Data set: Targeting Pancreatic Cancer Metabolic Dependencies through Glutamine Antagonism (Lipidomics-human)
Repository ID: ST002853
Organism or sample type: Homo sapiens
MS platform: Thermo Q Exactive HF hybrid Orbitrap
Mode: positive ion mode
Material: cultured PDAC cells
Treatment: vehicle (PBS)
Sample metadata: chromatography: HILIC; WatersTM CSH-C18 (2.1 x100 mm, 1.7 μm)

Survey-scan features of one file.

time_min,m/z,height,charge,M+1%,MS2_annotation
24.83,296.9176,6.3e5,1,4,
24.83,308.8851,5.8e5,-,-,
24.83,212.0326,5.5e5,-,-,
24.83,552.8090,4.5e5,1,8,
24.83,252.9279,3.8e5,-,-,
24.83,486.8632,3.3e5,-,-,
24.83,354.8943,3.1e5,-,-,
24.83,420.8657,3.1e5,-,-,
24.83,292.9076,2.8e5,1,15,
24.83,570.8457,2.1e5,-,-,
24.83,658.7729,1.9e5,-,-,
24.85,128.9535,9.9e7,1,1,
24.85,374.8566,4.3e5,-,-,
24.89,128.9277,8.9e5,-,-,
24.93,128.9271,1.0e6,-,-,
24.93,242.9137,2.4e5,-,-,
24.97,203.2229,3.2e6,-,-,Spermine; C10H26N4 [M+H]+
24.97,162.9289,1.1e6,-,-,
24.97,186.9439,5.5e5,-,-,
24.97,215.2229,2.1e5,-,-,
24.99,128.9802,6.9e5,-,-,
24.99,136.9497,5.6e5,-,-,
25.04,96.9578,5.3e5,-,-,
25.04,203.9555,1.9e5,-,-,
25.41,146.1652,2.4e5,-,-,
25.50,144.9275,7.0e5,-,-,
25.77,78.9564,2.8e5,-,-,
25.82,160.9013,1.8e6,1,1,
25.84,176.8753,5.2e6,1,1,
25.84,94.9301,3.4e6,-,-,
25.84,96.9282,5.2e5,-,-,
25.84,112.9316,2.9e5,-,-,
25.84,250.8431,2.9e5,-,-,
25.84,314.7868,1.8e5,-,-,
25.86,194.8769,5.4e5,-,-,
25.88,250.0508,1.2e6,1,5,
25.88,243.9805,3.5e5,1,4,
25.93,129.1387,4.5e5,-,-,
25.93,204.2263,2.8e5,-,-,
25.93,112.1124,2.4e5,-,-,
